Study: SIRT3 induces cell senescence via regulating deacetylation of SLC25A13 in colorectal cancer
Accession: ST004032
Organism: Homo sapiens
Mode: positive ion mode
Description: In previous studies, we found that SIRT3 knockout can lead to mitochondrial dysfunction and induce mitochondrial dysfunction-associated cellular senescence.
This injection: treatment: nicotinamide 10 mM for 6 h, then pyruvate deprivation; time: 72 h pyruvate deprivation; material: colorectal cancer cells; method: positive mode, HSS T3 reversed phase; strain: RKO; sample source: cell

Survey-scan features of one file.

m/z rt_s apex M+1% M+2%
110.5216 613 1.0e6 - -
779.6963 613 6.4e5 - -
583.5140 613 4.9e5 - -
769.1467 613 3.2e5 - -
260.1669 614 2.3e6 - -
88.0217 614 6.6e5 - -
604.3226 614 5.8e5 - -
100.5100 614 4.5e5 - -
659.6656 614 3.8e5 - -
212.2362 614 3.8e5 - -
528.2350 615 1.5e6 - -
466.1983 615 1.1e6 - -
378.3194 615 1.0e6 - -
301.2832 615 8.0e5 - -
98.0137 615 7.4e5 - -
195.9926 615 6.2e5 - -
142.0493 615 4.4e5 - -
287.1390 615 4.1e5 - -
422.3451 615 3.9e5 - -
334.2933 616 3.0e6 - -
362.3244 616 1.5e6 - -
440.3018 617 1.4e6 - -
659.8210 617 7.3e5 - -
242.2464 617 3.4e5 - -
186.2208 618 3.7e6 14 -
228.1218 618 3.7e5 - -
460.1900 618 3.3e5 - -
465.1457 618 3.3e5 - -
316.2830 618 1.6e6 - -
839.4572 618 1.2e6 - -
1049.0697 618 1.2e6 88 -
839.2567 618 1.1e6 38 -
1048.8198 618 1.0e6 143 -
182.1168 618 4.2e5 - -
99.0138 618 3.5e5 - -
857.5651 618 3.4e5 - -
123.0550 619 3.1e6 - -
839.6577 619 1.5e6 - -
839.8582 619 9.5e5 - -
839.0548 619 5.7e5 79 -
94.0452 619 5.7e5 - -
254.2465 620 2.4e6 18 -
331.2475 620 1.4e6 - -
302.2133 620 5.4e5 - -
217.1424 620 3.8e5 - -
160.0420 621 4.9e6 - -
176.0698 621 2.8e6 12 -
357.0860 621 1.7e6 17 -
288.2518 621 8.2e5 - -
114.0371 621 4.7e5 - -
529.3683 622 4.1e6 24 -
265.1878 622 4.3e5 - -
198.1843 623 3.3e6 12 -
180.1738 623 2.2e6 - -
481.3097 623 2.1e6 - -
224.1271 623 1.8e6 16 -
382.1522 623 1.0e6 - -
163.1474 623 8.3e5 - -
208.1686 623 7.9e5 - -
181.1579 623 7.0e5 - -
282.1450 623 5.9e5 - -
227.1631 623 3.7e5 - -
209.1527 623 3.4e5 - -
214.1428 623 3.3e5 - -
952.5148 623 3.2e5 - -
289.2471 624 2.3e6 - -
245.1736 624 7.6e5 - -
256.1318 624 5.4e5 - -
500.1826 624 4.8e5 - -
295.2253 624 3.1e5 - -
200.2364 625 1.9e6 13 -
219.1734 625 4.0e5 - -
185.1641 625 3.2e5 - -
414.3305 626 2.8e6 27 -
418.3868 626 8.4e5 - -
123.0801 626 5.0e5 - -
125.0957 626 4.9e5 - -
267.1242 626 4.6e5 - -
462.3403 627 1.3e6 21 -
258.2779 627 1.0e6 - -
180.1011 627 7.3e5 - -
169.0488 627 4.1e5 - -
316.2830 628 4.4e5 - -
250.1108 630 4.2e6 11 -
244.2623 630 2.5e6 16 -
453.1860 630 9.6e5 19 -
257.1305 630 7.0e5 - -
476.2623 630 6.5e5 - -
346.3297 630 6.4e5 - -
432.2078 630 6.3e5 - -
214.2519 631 1.3e6 - -
276.2672 631 1.1e6 - -
304.2831 631 9.6e5 - -
169.0600 631 8.8e5 - -
714.6395 631 4.2e5 - -
304.2290 631 3.9e5 - -
687.2118 632 1.7e6 38 -
528.1774 632 1.3e6 29 -
133.1007 632 3.1e5 - -
445.1835 633 2.1e6 - -
216.0680 633 7.1e5 - -
353.1147 633 4.3e5 - -
169.1215 633 4.1e5 - -
460.2776 634 6.5e5 - -
151.1111 634 5.0e5 - -
467.1658 634 4.5e5 - -
313.2720 635 1.7e6 - -
728.4687 635 5.0e5 - -
155.1060 635 3.3e5 - -
431.2044 636 2.2e6 - -
448.2307 636 1.3e6 26 -
194.1167 636 6.9e5 - -
274.1822 636 4.8e5 - -
317.1776 636 3.9e5 - -
117.9593 636 3.8e5 - -
79.0420 636 3.4e5 - -
286.2726 637 2.3e6 16 -
183.9878 637 5.8e5 - -
214.1792 637 5.5e5 - -
243.2055 637 4.7e5 - -
332.2776 637 4.5e5 - -
482.3112 637 3.3e5 - -
119.0853 638 1.8e6 - -
109.5215 638 1.8e6 - -
268.2622 638 7.4e5 - -
167.9929 638 5.6e5 - -
445.1836 640 3.0e6 24 -
462.2099 640 9.7e5 - -
467.1655 640 3.1e5 - -
331.2826 641 3.6e6 19 -
330.2044 641 2.0e6 57 -
416.1531 641 9.8e5 - -
659.4017 641 7.1e5 - -
324.2859 641 6.8e5 - -
239.2357 641 6.3e5 - -
75.5753 641 6.1e5 - -
314.2756 641 3.6e5 - -
143.1061 641 3.3e5 - -
599.5002 641 3.1e5 - -
346.3298 642 4.4e6 22 -
466.3273 642 1.7e6 37 -
797.6340 642 1.1e6 64 -
233.1096 642 6.4e5 - -
772.9331 642 3.1e5 - -
84.0447 643 4.0e6 - -
343.2938 643 2.3e6 24 -
369.3464 643 1.6e6 24 -
496.3758 643 8.6e5 - -
496.3680 643 6.6e5 - -
297.1456 643 5.3e5 - -
316.2832 643 4.4e5 - -
234.1310 643 3.2e5 - -
340.2287 644 5.7e5 - -
286.9567 645 5.1e5 - -
284.9598 645 4.2e5 - -
306.6520 645 3.5e5 - -
207.0942 646 6.5e5 - -
151.0747 646 4.9e5 - -
316.6583 646 4.8e5 - -
258.2053 646 4.6e5 - -
104.1069 646 3.9e5 - -
429.1888 647 2.5e6 27 -
338.2591 647 1.7e6 16 28
317.6583 647 1.1e6 28 -
297.1319 647 1.1e6 - -
214.2519 647 1.0e6 - -
131.0528 647 5.1e5 - -
478.3283 647 5.0e5 - -
188.1062 647 4.9e5 - -
318.6559 647 4.8e5 - -
165.9822 647 4.2e5 - -
332.2778 647 3.1e5 - -
991.6677 648 1.3e6 55 18
112.5195 648 7.7e5 - -
195.0644 649 1.9e6 - -
124.0830 649 3.3e5 - -
316.3194 650 3.2e6 22 -
296.1449 650 2.4e6 33 -
524.2961 650 1.6e6 31 -
270.3142 650 1.1e6 - -
306.1503 650 1.0e6 - -
534.2939 650 5.9e5 - -
523.2976 650 4.7e5 67 -
496.3865 650 4.3e5 - -
520.3245 650 3.5e5 - -
255.1579 650 3.3e5 - -
524.7984 650 3.2e5 - -
85.0844 651 2.0e6 - -
325.1670 651 7.3e5 - -
307.1479 651 4.4e5 - -
121.1009 651 3.6e5 - -
146.9797 651 3.5e5 - -
283.2618 651 3.3e5 - -
272.2934 652 7.9e5 - -
127.1113 652 4.6e5 - -
288.2517 652 4.3e5 - -
399.1265 652 3.7e5 - -
1017.6813 652 3.2e5 - -
284.2933 652 3.3e6 19 -
447.1991 652 2.1e6 32 -
421.1084 652 6.2e5 - -
316.1739 652 4.3e5 - -
352.2894 652 3.3e5 - -
470.2856 653 2.2e6 26 -
297.1317 653 8.9e5 - -
342.2984 653 8.1e5 - -
286.3088 653 7.1e5 - -
133.0642 653 5.7e5 - -
469.1807 653 4.7e5 - -
296.2570 653 3.4e5 - -
122.0961 654 3.1e6 - -
372.3088 654 1.1e6 - -
228.2675 654 8.4e5 - -
512.3322 655 4.1e6 27 -
326.2130 655 2.8e6 - -
236.1400 655 1.3e6 - -
412.3036 655 1.2e6 67 -
440.2756 655 7.5e5 - -
306.2773 655 6.5e5 - -
238.1370 655 5.5e5 - -
261.1701 655 4.8e5 - -
112.9666 655 3.8e5 - -
271.1526 655 3.6e5 - -
210.1842 655 3.4e5 - -
110.5216 656 1.2e6 - -
111.5189 656 6.9e5 - -
186.0905 657 3.9e6 13 -
91.0544 657 2.4e6 - -
212.2362 657 5.9e5 - -
772.9329 657 5.3e5 - -
228.2312 657 3.2e5 - -
256.2985 658 4.2e6 14 -
115.9638 658 8.7e5 - -
546.3527 658 7.5e5 - -
431.0929 658 5.8e5 - -
625.5159 658 4.7e5 - -
97.0397 658 3.2e5 - -
345.0852 659 2.9e6 24 -
88.0217 659 2.4e6 - -
435.1649 659 9.9e5 - -
424.2435 659 8.6e5 - -
155.1536 659 6.1e5 - -
242.2829 659 6.1e5 - -
313.2358 659 4.5e5 - -
169.0852 659 3.3e5 - -
352.3052 660 3.8e6 22 -
83.0857 660 5.2e5 - -
314.3037 660 4.0e5 - -
437.1626 660 3.6e5 - -
885.5427 660 3.5e5 - -
223.0954 661 5.2e6 14 -
211.1682 661 1.5e6 - -
354.3348 661 1.2e6 22 -
153.9927 661 8.8e5 - -
190.0489 661 8.8e5 - -
398.3247 661 6.4e5 - -
130.5212 661 4.6e5 - -
221.1615 661 3.9e5 - -
108.5174 661 3.7e5 - -
354.9303 661 3.5e5 - -
155.9928 661 3.2e5 - -
273.2522 662 2.1e6 - -
193.1579 662 1.8e6 - -
95.0856 662 1.1e6 - -
175.1474 662 1.1e6 - -
467.2941 662 6.9e5 - -
259.6185 662 5.6e5 - -
411.3561 662 4.1e5 - -
229.1788 662 3.7e5 - -
524.3691 663 4.7e6 33 -
440.3120 663 3.5e6 26 -
158.9854 663 1.4e6 - -
486.2931 663 8.5e5 - -
358.2757 663 5.6e5 - -
245.1735 663 3.8e5 - -
133.1006 663 3.2e5 - -
260.1665 664 3.0e6 - -
112.5195 664 6.9e5 - -
382.2333 664 2.9e6 16 -
272.2206 664 1.7e6 - -
254.2101 664 1.3e6 - -
279.0920 664 5.6e5 - -
120.0252 665 2.0e6 - -
374.3610 665 1.7e6 - -
424.2434 665 1.5e6 - -
99.5123 665 1.1e6 - -
366.2905 665 7.6e5 - -
426.2958 665 7.4e5 - -
464.2771 665 3.6e5 - -
526.3744 665 3.1e5 - -
468.3065 666 2.6e6 26 -
265.1809 666 1.5e6 27 -
529.3544 666 1.1e6 30 -
288.1425 666 9.7e5 - -
123.1165 666 5.7e5 - -
494.3584 666 4.1e5 - -
470.2856 667 6.8e5 - -
209.0120 667 5.5e5 - -
346.3298 668 3.7e6 21 -
281.2937 668 1.3e6 - -
447.1992 668 1.2e6 27 -
391.2823 668 4.9e5 - -
509.3701 668 3.8e5 - -
127.0498 668 3.7e5 - -
429.1887 669 2.1e6 26 -
340.3193 669 6.8e5 - -
269.2098 669 4.9e5 - -
344.3142 669 4.8e5 - -
156.9900 670 3.5e6 - -
90.5070 670 1.7e6 - -
184.9847 670 1.4e6 - -
512.3323 670 1.2e6 - -
121.0229 670 8.4e5 - -
171.0757 670 4.7e5 - -
383.3270 670 4.1e5 - -
114.0164 670 4.0e5 - -
446.2150 670 3.9e5 - -
621.3000 670 3.3e5 - -
281.1322 670 3.2e5 - -
242.2830 671 3.2e6 15 -
273.0895 671 2.0e6 - -
111.5218 671 1.8e6 - -
328.3193 671 1.8e6 - -
132.5307 671 1.5e6 - -
131.5330 672 3.2e6 - -
448.2439 672 5.5e5 - -
198.0163 672 3.7e5 - -
110.5216 673 1.1e6 - -
284.2206 673 8.0e5 - -
453.3664 673 5.8e5 - -
312.3244 674 2.9e6 17 -
206.0658 674 2.5e6 - -
141.9828 674 2.2e6 - -
207.0166 674 1.3e6 - -
372.3451 674 6.0e5 - -
309.2681 674 3.7e5 - -
762.5241 674 3.5e5 - -
603.2899 674 3.3e5 - -
522.3006 674 3.2e5 - -
490.2903 675 1.4e6 24 -
113.0166 675 1.3e6 - -
195.1371 675 9.8e5 - -
272.1841 675 8.9e5 - -
100.0577 675 7.2e5 - -
560.3089 675 6.2e5 - -
427.3879 675 5.2e5 - -
132.0347 675 4.3e5 - -
400.3400 676 2.5e6 27 -
214.0886 676 8.1e5 - -
426.3192 676 7.1e5 - -
279.2304 676 5.6e5 - -
271.2254 676 4.3e5 - -
507.3254 676 3.7e5 - -
339.3437 676 3.6e5 - -
181.0136 676 1.5e6 - -
351.3213 676 1.2e6 - -
354.3349 676 6.6e5 - -
112.5195 676 6.4e5 - -
183.0091 676 5.5e5 - -
363.1811 676 5.4e5 - -
290.6372 676 4.9e5 - -
309.1527 676 4.1e5 - -
178.9899 676 3.1e5 - -
288.6394 677 4.0e6 27 -
289.6396 677 1.2e6 - -
302.2133 677 8.8e5 - -
91.5047 677 7.4e5 - -
550.3132 677 5.7e5 - -
478.2909 677 4.3e5 - -
298.6450 677 3.5e5 - -
130.5867 677 3.3e5 - -
159.0798 678 1.5e6 - -
572.3680 678 1.4e6 29 -
506.3221 678 1.2e6 - -
256.2986 678 8.2e5 - -
548.2964 678 6.2e5 - -
1043.6986 678 5.6e5 - -
813.5423 678 4.4e5 - -
406.7462 678 3.5e5 - -
310.1528 679 6.5e5 - -
549.3131 679 4.0e5 - -
311.1507 679 3.6e5 - -
426.3556 680 1.1e6 - -
359.0141 680 5.1e5 - -
99.0138 680 4.3e5 - -
429.4393 680 3.6e5 - -
284.3298 680 3.3e5 - -
133.0642 682 2.2e6 - -
498.3169 682 1.5e6 - -
258.2053 682 4.4e5 - -
431.2044 683 3.9e6 29 -
546.3184 683 3.7e6 37 -
453.1861 683 1.9e6 24 -
408.2910 683 1.5e6 - -
371.3249 683 1.5e6 - -
448.2306 683 1.3e6 - -
408.3215 683 1.2e6 23 -
476.2620 683 8.5e5 - -
588.3570 683 5.7e5 - -
242.2104 683 3.4e5 - -
